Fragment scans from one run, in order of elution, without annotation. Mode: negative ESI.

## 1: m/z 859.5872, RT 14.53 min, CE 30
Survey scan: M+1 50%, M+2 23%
mass=65.0045, height=7
mass=70.0787, height=6
mass=100.9326, height=62
mass=115.9197, height=100
mass=147.0816, height=7
mass=158.9747, height=75
mass=162.1122, height=7
mass=200.9751, height=7
mass=536.2190, height=8
mass=756.7239, height=7

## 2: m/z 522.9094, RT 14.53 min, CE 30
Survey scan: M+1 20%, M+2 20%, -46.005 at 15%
mass=59.0127, height=100
mass=61.9871, height=33
mass=163.1506, height=35
mass=210.1050, height=31

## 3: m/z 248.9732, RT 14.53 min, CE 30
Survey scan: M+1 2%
mass=112.9844, height=1
mass=248.9731, height=100

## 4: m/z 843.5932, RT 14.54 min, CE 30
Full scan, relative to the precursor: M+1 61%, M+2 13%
mass=59.9119, height=11
mass=61.9855, height=14
mass=100.9325, height=74
mass=115.9197, height=100
mass=147.8196, height=12
mass=158.9747, height=70
mass=199.0486, height=12
mass=276.9351, height=10
mass=469.2983, height=12
mass=514.5794, height=12
mass=545.7612, height=13
mass=564.0425, height=13
mass=830.9203, height=12

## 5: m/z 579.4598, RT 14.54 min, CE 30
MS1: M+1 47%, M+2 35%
mass=55.8992, height=37
mass=59.0127, height=100
mass=77.9052, height=34
mass=134.1430, height=34
mass=182.0034, height=36
mass=185.9329, height=36
mass=212.8364, height=39
mass=421.4789, height=38
mass=431.6837, height=40
mass=474.4204, height=41

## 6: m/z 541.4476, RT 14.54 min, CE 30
mass=56.0606, height=41
mass=64.0911, height=46
mass=91.0210, height=48
mass=93.0166, height=100
mass=101.0152, height=51
mass=128.9918, height=46
mass=170.0954, height=50
mass=272.9993, height=52
mass=286.7477, height=46
mass=403.8519, height=46
mass=478.4927, height=58
mass=479.5375, height=56

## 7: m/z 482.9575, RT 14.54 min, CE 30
mass=59.0127, height=75
mass=162.1503, height=15
mass=187.9420, height=15
mass=201.1221, height=12
mass=201.1789, height=12
mass=212.1340, height=31
mass=212.1464, height=100
mass=348.0786, height=18
mass=452.4552, height=43

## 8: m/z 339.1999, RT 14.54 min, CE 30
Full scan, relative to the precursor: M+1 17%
mass=64.0963, height=2
mass=101.0465, height=3
mass=126.9411, height=3
mass=210.8242, height=2
mass=210.9675, height=26
mass=210.9804, height=5
mass=279.7612, height=3
mass=339.1998, height=100

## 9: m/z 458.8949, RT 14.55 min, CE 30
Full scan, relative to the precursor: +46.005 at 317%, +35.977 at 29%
mass=54.0377, height=15
mass=58.0282, height=14
mass=66.9370, height=14
mass=74.9728, height=16
mass=210.9805, height=100
mass=210.9933, height=82
mass=221.9182, height=16
mass=255.8781, height=16
mass=291.1592, height=15
mass=305.7597, height=15
mass=308.7498, height=17
mass=321.0515, height=17

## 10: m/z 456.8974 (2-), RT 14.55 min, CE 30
mass=73.7195, height=19
mass=73.7744, height=23
mass=74.4354, height=21
mass=76.1233, height=22
mass=76.9660, height=20
mass=77.9384, height=29
mass=78.7883, height=22
mass=93.0166, height=28
mass=94.9010, height=21
mass=97.0386, height=20
mass=98.5600, height=22
mass=113.7036, height=22
mass=123.0165, height=25
mass=210.9848, height=32
mass=214.5600, height=42
mass=214.5715, height=100
mass=228.2159, height=23
mass=231.7662, height=25
mass=302.5941, height=46
mass=357.6982, height=25
mass=395.4336, height=22
mass=454.6872, height=23
mass=772.6986, height=28
mass=884.8555, height=28

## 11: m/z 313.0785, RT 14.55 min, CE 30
mass=74.9897, height=10
mass=91.0210, height=100
mass=137.9348, height=5
mass=210.7811, height=41
mass=210.7937, height=18
mass=210.8015, height=6
mass=211.2108, height=5
mass=239.2708, height=5

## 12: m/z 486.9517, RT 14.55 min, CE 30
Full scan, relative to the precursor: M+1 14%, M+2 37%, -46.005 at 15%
mass=64.0731, height=74
mass=76.0292, height=73
mass=87.0546, height=77
mass=89.9820, height=84
mass=129.8926, height=89
mass=136.0514, height=89
mass=184.1182, height=81
mass=233.9813, height=80
mass=257.8026, height=84
mass=414.1315, height=100
mass=467.4758, height=93

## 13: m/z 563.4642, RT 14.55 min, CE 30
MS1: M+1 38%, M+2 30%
mass=90.0165, height=7
mass=210.8167, height=19
mass=210.8261, height=100
mass=269.8979, height=8
mass=524.4296, height=8
mass=531.7819, height=10
mass=543.0026, height=9

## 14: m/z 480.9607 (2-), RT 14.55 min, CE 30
mass=93.5725, height=6
mass=99.0707, height=7
mass=102.2477, height=6
mass=103.8194, height=6
mass=108.9118, height=6
mass=143.3671, height=7
mass=210.3268, height=100
mass=236.1147, height=7
mass=261.7304, height=7
mass=266.9438, height=7
mass=275.1860, height=7
mass=302.5899, height=15
mass=302.6096, height=13
mass=369.8155, height=7
mass=373.1329, height=8
mass=396.2962, height=6
mass=409.3116, height=17
mass=430.2773, height=7
mass=451.4519, height=67
mass=534.8160, height=7

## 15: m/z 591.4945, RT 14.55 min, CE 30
mass=72.7575, height=25
mass=82.4643, height=24
mass=88.5528, height=24
mass=91.0214, height=27
mass=103.4383, height=36
mass=108.7402, height=25
mass=112.2679, height=26
mass=120.3622, height=29
mass=129.4972, height=27
mass=147.5958, height=26
mass=210.2966, height=32
mass=210.3260, height=50
mass=214.5680, height=100
mass=214.5797, height=47
mass=254.4881, height=28
mass=302.5942, height=39
mass=337.5928, height=28
mass=361.8078, height=30
mass=458.1316, height=33

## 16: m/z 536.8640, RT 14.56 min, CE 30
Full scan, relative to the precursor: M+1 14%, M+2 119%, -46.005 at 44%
mass=59.0127, height=100
mass=217.9387, height=80
mass=381.4478, height=87
mass=463.4171, height=87
mass=502.2954, height=82
mass=507.5167, height=92

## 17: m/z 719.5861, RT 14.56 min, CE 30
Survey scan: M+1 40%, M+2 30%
mass=61.9873, height=15
mass=106.9640, height=9
mass=185.0247, height=10
mass=189.8200, height=9
mass=211.1937, height=100
mass=215.9697, height=12
mass=313.1883, height=9
mass=603.3215, height=11

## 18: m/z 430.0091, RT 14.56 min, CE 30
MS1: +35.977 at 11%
mass=90.0774, height=8
mass=128.0092, height=100
mass=188.0163, height=10
mass=211.1851, height=20
mass=222.0730, height=9
mass=228.1205, height=9
mass=254.1771, height=9
mass=279.0094, height=11
mass=307.3209, height=8
mass=405.3123, height=11

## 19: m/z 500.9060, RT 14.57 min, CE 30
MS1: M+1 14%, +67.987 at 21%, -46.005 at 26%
mass=77.0729, height=7
mass=93.0166, height=8
mass=173.2135, height=6
mass=210.2476, height=22
mass=210.2594, height=100
mass=229.7721, height=7
mass=249.7557, height=6
mass=323.0224, height=8
mass=484.2666, height=6

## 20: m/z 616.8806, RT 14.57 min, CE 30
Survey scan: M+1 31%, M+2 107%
mass=61.0012, height=73
mass=61.9874, height=100
mass=66.0314, height=86
mass=97.0032, height=73
mass=100.9326, height=85
mass=117.1195, height=82
mass=121.1076, height=85
mass=164.9331, height=90
mass=166.1623, height=81
mass=178.0382, height=82
mass=186.9993, height=79
mass=316.8222, height=79
mass=502.7423, height=86
mass=546.2958, height=94
mass=597.8672, height=87

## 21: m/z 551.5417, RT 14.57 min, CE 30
mass=59.0128, height=89
mass=74.8937, height=20
mass=91.0210, height=23
mass=178.1343, height=21
mass=341.2398, height=23
mass=396.7862, height=21
mass=521.5290, height=45
mass=551.5411, height=100

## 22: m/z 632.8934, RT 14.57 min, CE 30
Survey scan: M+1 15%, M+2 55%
mass=210.2136, height=16
mass=210.2204, height=26
mass=210.2328, height=100
mass=219.9630, height=8

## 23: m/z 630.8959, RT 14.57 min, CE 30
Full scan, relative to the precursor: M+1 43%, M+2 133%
mass=50.0630, height=44
mass=86.0789, height=44
mass=92.0154, height=49
mass=94.0197, height=43
mass=115.9196, height=100
mass=143.9190, height=46
mass=153.1143, height=45
mass=158.9746, height=67
mass=162.8553, height=44
mass=277.2317, height=44
mass=389.4712, height=47
mass=406.9224, height=46
mass=454.8386, height=42
mass=495.3575, height=44
mass=543.5712, height=51

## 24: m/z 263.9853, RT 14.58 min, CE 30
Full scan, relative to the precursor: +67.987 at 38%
mass=77.9815, height=7
mass=116.8444, height=5
mass=128.0091, height=100
mass=210.2475, height=78
mass=210.2598, height=18
mass=245.8176, height=6

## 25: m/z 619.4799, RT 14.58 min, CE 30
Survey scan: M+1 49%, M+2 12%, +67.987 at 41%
mass=84.0346, height=80
mass=99.0285, height=77
mass=150.9884, height=100
mass=185.0326, height=78
mass=260.0948, height=80
mass=314.1576, height=90
mass=322.0635, height=85

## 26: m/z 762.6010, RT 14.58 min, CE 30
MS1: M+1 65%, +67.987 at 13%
mass=61.9872, height=100
mass=169.0947, height=4
mass=173.7875, height=3
mass=207.2153, height=3
mass=211.9148, height=3
mass=265.7301, height=4
mass=273.7735, height=3
mass=676.2286, height=4

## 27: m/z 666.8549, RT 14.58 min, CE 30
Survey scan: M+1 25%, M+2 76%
mass=58.0677, height=28
mass=80.1064, height=29
mass=100.9326, height=55
mass=102.1253, height=24
mass=105.0257, height=23
mass=115.9196, height=100
mass=152.9948, height=32
mass=158.9745, height=78
mass=166.1956, height=26
mass=376.3806, height=27
mass=385.8279, height=30

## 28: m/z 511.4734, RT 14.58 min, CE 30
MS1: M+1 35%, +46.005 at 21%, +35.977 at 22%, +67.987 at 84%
mass=72.0436, height=11
mass=91.0210, height=20
mass=147.0555, height=10
mass=151.1710, height=10
mass=169.9987, height=11
mass=234.7848, height=11
mass=322.9700, height=12
mass=329.3896, height=12
mass=388.0357, height=14
mass=469.1899, height=10
mass=495.4228, height=32
mass=511.4734, height=100

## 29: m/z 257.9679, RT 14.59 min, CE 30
mass=53.9185, height=8
mass=62.0449, height=10
mass=111.9134, height=10
mass=128.0094, height=100
mass=171.9556, height=14
mass=185.1728, height=10
mass=187.8791, height=9
mass=220.2581, height=9

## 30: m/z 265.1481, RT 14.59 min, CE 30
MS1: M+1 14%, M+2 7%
mass=96.9591, height=18
mass=112.9845, height=4
mass=200.8247, height=4
mass=265.1478, height=100

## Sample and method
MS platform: Thermo Q Exactive HF-X Orbitrap
Method: reversed phase C30, polarity switching
Run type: pooled QC
Sample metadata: material: Blood (plasma); sec fraction: QC Pool; chromatography: Reversed phase; Thermo Accucore C30 (150 x 2.1 mm, 2.6 µm); sample source: Plasma VLDL Fraction
Dataset: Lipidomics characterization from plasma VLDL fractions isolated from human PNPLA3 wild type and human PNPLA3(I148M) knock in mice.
